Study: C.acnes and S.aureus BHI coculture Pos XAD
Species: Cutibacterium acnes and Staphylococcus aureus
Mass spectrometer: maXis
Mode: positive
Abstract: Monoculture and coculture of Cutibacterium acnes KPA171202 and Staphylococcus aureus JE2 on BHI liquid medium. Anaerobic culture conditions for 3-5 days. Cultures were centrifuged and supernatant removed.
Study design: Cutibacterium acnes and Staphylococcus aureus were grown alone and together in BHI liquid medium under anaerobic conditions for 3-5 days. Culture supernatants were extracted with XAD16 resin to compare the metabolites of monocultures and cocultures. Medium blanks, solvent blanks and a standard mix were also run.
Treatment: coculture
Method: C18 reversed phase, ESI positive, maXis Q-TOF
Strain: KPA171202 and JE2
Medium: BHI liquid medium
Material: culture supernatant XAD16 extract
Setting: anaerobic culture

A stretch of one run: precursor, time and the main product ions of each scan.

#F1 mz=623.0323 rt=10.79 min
**Dominant (> 33 %)** 623.031 558.016 540.006 477.987
**Intermediate (8–33 %)** 541.005 475.990 455.984 415.971 413.980 393.973 351.960 331.953 289.940 287.944
**Minor (≤ 8 %)** 559.018 456.995 353.958 291.938

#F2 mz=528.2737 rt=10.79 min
**Dominant (> 33 %)** 528.274
**Minor (≤ 8 %)** 299.193 247.121 233.989 229.155 181.087 176.063 167.109 150.057 132.989 115.076

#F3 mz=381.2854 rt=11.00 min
**Dominant (> 33 %)** 381.284 336.225 291.169
**Intermediate (8–33 %)** 337.235 292.174 279.170 263.167 263.125 236.128 235.143 234.112 206.114 180.100 157.128 126.093
**Minor (≤ 8 %)** 335.141 225.160 210.059

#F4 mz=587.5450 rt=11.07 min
**Dominant (> 33 %)** 587.547
**Intermediate (8–33 %)** 529.268 528.265
**Minor (≤ 8 %)** 530.262 528.403 472.135 428.181 400.096 345.167 330.105 306.163 299.087 266.112 243.056 207.093 199.078

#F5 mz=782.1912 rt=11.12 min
**Dominant (> 33 %)** 782.192
**Intermediate (8–33 %)** 780.404 779.339 707.249 488.274 485.074 438.034 431.090 361.019 360.028 358.068 357.066 355.074 327.009 301.063 300.062 299.062 224.069

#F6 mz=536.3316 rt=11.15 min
**Dominant (> 33 %)** 365.167 309.104 282.278 253.042
**Intermediate (8–33 %)** 499.275 299.304 283.281 281.293
**Minor (≤ 8 %)** 421.225 392.212 366.169 364.226 327.117 313.049 310.113 300.309 282.240 254.047

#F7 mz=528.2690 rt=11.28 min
**Dominant (> 33 %)** 528.271
**Minor (≤ 8 %)** 404.203 367.155 333.107 333.040 327.032 300.125 289.103 252.125 249.121 187.075 173.112 165.052 158.966 127.092

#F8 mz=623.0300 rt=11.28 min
**Dominant (> 33 %)** 623.027 558.021 540.003 477.990
**Intermediate (8–33 %)** 559.020 541.004 476.998 475.989 455.984 415.971 413.978 393.969 353.953 289.940
**Minor (≤ 8 %)** 478.976 373.966 331.950 243.942

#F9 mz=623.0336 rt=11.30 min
**Dominant (> 33 %)** 623.034 540.004 477.990 475.988
**Intermediate (8–33 %)** 558.005 541.001 457.964 455.986 415.969 413.978 395.954 393.967 373.962 333.946 331.953 287.951 274.930 247.933

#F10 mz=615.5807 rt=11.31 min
**Dominant (> 33 %)** 615.578
**Intermediate (8–33 %)** 560.512 164.993
**Minor (≤ 8 %)** 575.213 442.181 366.128 279.088 255.023 236.025 233.057 200.045 177.043 166.085

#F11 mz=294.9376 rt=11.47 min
**Dominant (> 33 %)** 249.159
**Intermediate (8–33 %)** 250.157 248.141 221.163 164.997 125.069
**Minor (≤ 8 %)** 293.036 250.110 226.082 221.126 203.126 193.132 176.065 158.968 150.126 141.053 133.097 97.104

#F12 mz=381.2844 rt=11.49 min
**Dominant (> 33 %)** 381.286 336.226 291.169 234.113
**Intermediate (8–33 %)** 338.226 337.231 293.186 292.165 279.172 265.151 263.136 250.144 236.127 235.112 225.160 180.103 126.091 112.077

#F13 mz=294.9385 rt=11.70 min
**Dominant (> 33 %)** 249.161
**Intermediate (8–33 %)** 293.125 250.161 221.162 193.131 164.994 158.964 137.070
**Minor (≤ 8 %)** 293.190 252.152 248.140 247.113 226.066 216.001 201.102 165.093 131.007 125.066

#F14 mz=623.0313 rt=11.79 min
**Dominant (> 33 %)** 623.031 540.007 475.980 455.990
**Intermediate (8–33 %)** 621.315 558.016 477.988 415.976 413.976 393.962 351.951 331.950 289.943 269.942
**Minor (≤ 8 %)** 414.967 349.965 292.929 247.930

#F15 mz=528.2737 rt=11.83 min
**Dominant (> 33 %)** 528.277
**Intermediate (8–33 %)** 269.114
**Minor (≤ 8 %)** 486.139 482.194 481.205 399.239 374.124 323.129 291.165 289.058 288.996 267.147 259.094 250.195 245.086 176.071 155.076 131.008

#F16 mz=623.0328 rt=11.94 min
**Dominant (> 33 %)** 623.034 558.004 540.003 413.973
**Intermediate (8–33 %)** 621.431 541.029 477.989 475.990 415.970 393.965 373.962 351.965 349.957 333.955 331.954 269.939 213.981 188.962

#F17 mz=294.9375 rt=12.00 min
**Dominant (> 33 %)** 249.157 221.166
**Intermediate (8–33 %)** 293.206 250.163 193.134 164.995 158.962
**Minor (≤ 8 %)** 293.133 292.202 277.145 254.284 247.153 239.137 207.097 194.041 135.098 135.000 125.061

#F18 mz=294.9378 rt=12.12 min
**Dominant (> 33 %)** 249.159
**Intermediate (8–33 %)** 250.161 248.147 221.157 158.966 125.069
**Minor (≤ 8 %)** 293.192 293.148 293.047 254.279 251.032 247.142 240.143 216.005 193.125 176.067 164.995 131.006

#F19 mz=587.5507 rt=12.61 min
**Dominant (> 33 %)** 587.550
**Intermediate (8–33 %)** 175.034
**Minor (≤ 8 %)** 585.154 584.212 451.229 366.106 336.969 260.079 229.057 169.988 164.992 101.074

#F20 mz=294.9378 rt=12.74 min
**Dominant (> 33 %)** 249.159
**Intermediate (8–33 %)** 293.196 250.154 221.157 216.003 164.996 137.070 125.070
**Minor (≤ 8 %)** 293.073 254.281 251.136 248.152 247.144 222.171 193.132 158.964 158.063 155.106

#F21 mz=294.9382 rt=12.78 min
**Dominant (> 33 %)** 249.157
**Intermediate (8–33 %)** 293.176 293.134 250.163 248.148 247.136 221.163 164.997 158.967 131.004 125.071
**Minor (≤ 8 %)** 275.132 273.038 237.122 222.171 193.133 175.038 134.998

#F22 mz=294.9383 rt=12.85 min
**Dominant (> 33 %)** 249.161 221.168
**Intermediate (8–33 %)** 293.207 293.169 252.159 251.029 250.156 248.149 238.122 237.119 164.991 158.963 137.070 131.004
**Minor (≤ 8 %)** 293.046 253.117 217.997 125.067

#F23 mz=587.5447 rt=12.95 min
**Dominant (> 33 %)** 587.548
**Minor (≤ 8 %)** 452.235 451.250 370.239 360.186 333.134 325.103 306.160 251.033 216.119 201.042 199.988 175.030 158.955 153.108 141.985 131.008

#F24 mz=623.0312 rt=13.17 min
**Dominant (> 33 %)** 623.031 540.006
**Intermediate (8–33 %)** 558.018 541.009 538.229 477.989 475.992 455.986 415.972 413.980 393.972 351.959 331.953
**Minor (≤ 8 %)** 522.220 520.214 478.989 457.981 289.945

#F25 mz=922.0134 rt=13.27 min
**Dominant (> 33 %)** 922.015
**Intermediate (8–33 %)** 244.123
**Minor (≤ 8 %)** 912.298 790.000 768.648 622.039 528.656 487.503 440.253 409.248 350.173 340.168 329.182 217.130 216.096 204.091 186.075 185.060

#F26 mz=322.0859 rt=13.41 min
**Dominant (> 33 %)** 152.056
**Intermediate (8–33 %)** 153.063 153.041 135.031
**Minor (≤ 8 %)** 269.181 251.098 247.989 206.916 186.948 167.028 164.042 163.984 149.985 135.003 130.057 129.101 128.045

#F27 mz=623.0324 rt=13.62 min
**Dominant (> 33 %)** 623.032 558.018 540.005 477.989
**Intermediate (8–33 %)** 541.009 475.994 455.987 415.974 413.976 393.969 331.951
**Minor (≤ 8 %)** 457.982 353.955 351.959 329.957 291.937 289.943 269.938

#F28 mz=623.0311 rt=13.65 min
**Dominant (> 33 %)** 623.031 558.015 540.006 477.988
**Intermediate (8–33 %)** 541.009 475.993 457.984 455.988 415.971 413.976 393.971 351.959 331.954
**Minor (≤ 8 %)** 478.989 353.954 290.930 289.943 287.948
